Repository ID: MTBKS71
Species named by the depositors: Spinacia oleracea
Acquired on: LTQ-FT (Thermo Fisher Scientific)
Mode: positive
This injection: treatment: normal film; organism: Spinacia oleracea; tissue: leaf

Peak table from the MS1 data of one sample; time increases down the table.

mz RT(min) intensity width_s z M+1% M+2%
955.622 46.35 7.4e4 86 - - -
338.342 46.65 7.2e4 57 - - -
932.634 47.18 3.9e4 51 1 56 14
235.181 48.25 1.4e5 16 - - -
747.506 48.28 3.2e5 40 1 45 11
601.427 48.31 1.1e5 29 1 49 10
585.452 48.34 7.5e5 36 1 32 -
764.533 48.37 2.3e5 51 1 43 11
1494.009 48.37 9.4e4 31 1 86 49
778.548 48.40 5.5e4 33 1 47 -
817.560 48.40 3.4e4 40 1 48 17
235.181 48.43 1.2e5 11 - - -
1355.784 48.43 7.6e4 47 1 80 48
626.480 48.43 4.2e4 36 1 48 11
831.576 48.49 3.5e4 44 - - -
587.460 48.52 4.3e4 36 - - -
496.341 48.95 1.0e5 57 - - -
309.998 50.02 3.4e4 119 - - -
308.001 50.08 3.4e4 21 - - -
879.747 50.52 4.6e4 77 1 66 23
378.036 50.55 2.4e5 2017 1 16 30
1139.657 50.55 1.2e5 328 1 69 26
896.774 50.55 7.6e4 71 1 63 21
308.001 50.55 4.1e4 69 - - -
309.998 50.55 3.8e4 40 1 14 32
1488.025 50.55 3.3e4 60 1 108 53
376.038 50.58 2.5e5 2016 - - -
619.438 50.58 4.2e4 11 1 47 -
235.181 50.61 1.9e5 14 - - -
235.181 50.70 1.5e5 13 - - -
619.437 51.11 9.8e4 10 1 36 8
607.292 51.27 3.7e6 28 1 36 6
303.646 51.27 1.3e5 15 2 24 -
202.434 51.27 8.4e4 20 3 27 -
608.280 51.27 5.4e4 26 - - -
303.650 51.27 4.2e4 28 2 35 -
1213.582 51.36 1.3e5 18 1 83 26
607.277 51.36 9.6e4 29 - - -
585.453 51.63 4.3e4 33 - - -
309.998 51.84 4.0e4 66 - - -
308.001 51.90 4.4e4 31 - - -
235.181 51.98 1.7e5 64 - - -
308.001 52.18 3.5e4 9 - - -
235.181 52.42 1.6e5 9 - - -
309.998 52.42 3.4e4 14 - - -
309.998 52.64 3.4e4 101 1 17 -
607.257 52.67 3.6e4 13 1 39 -
235.181 52.73 1.5e5 7 1 18 -
1123.681 52.79 4.7e5 264 - - -
235.181 52.84 1.8e5 41 1 14 -
1124.685 52.87 3.0e5 289 1 34 -
308.001 52.87 3.6e4 43 - - -
235.181 52.90 1.6e5 9 1 15 -
607.293 53.11 6.3e4 20 1 43 6
599.411 53.35 3.1e5 16 1 41 8
617.421 53.35 6.8e4 16 1 40 8
601.427 53.65 5.7e4 16 1 44 8
615.406 53.74 3.4e4 16 1 36 -
583.416 54.07 4.4e4 22 1 49 -
792.564 54.39 7.2e4 22 1 59 14
613.484 54.42 1.2e5 20 1 40 8
775.538 54.42 4.2e4 22 1 54 13
585.453 54.76 7.4e4 28 1 40 8
1132.743 54.83 5.0e4 44 1 73 28
926.587 54.86 5.4e4 28 1 55 -
540.614 55.06 4.3e5 7 3 66 -
235.181 55.06 2.2e5 11 1 17 -
810.416 55.08 1.8e6 9 2 87 -
609.281 55.08 1.7e6 12 1 33 6
308.001 55.08 2.7e5 9 1 11 96
1101.700 55.08 2.1e5 10 1 74 24
350.118 55.08 8.7e4 7 1 19 -
311.995 55.08 8.6e4 9 1 9 -
405.207 55.08 6.1e4 10 - - -
1361.267 55.08 5.6e4 12 1 56 11
405.458 55.08 5.4e4 10 - - -
1361.768 55.08 4.5e4 12 1 30 -
614.299 55.08 3.8e4 10 - - -
691.091 55.11 4.2e4 9 - - -
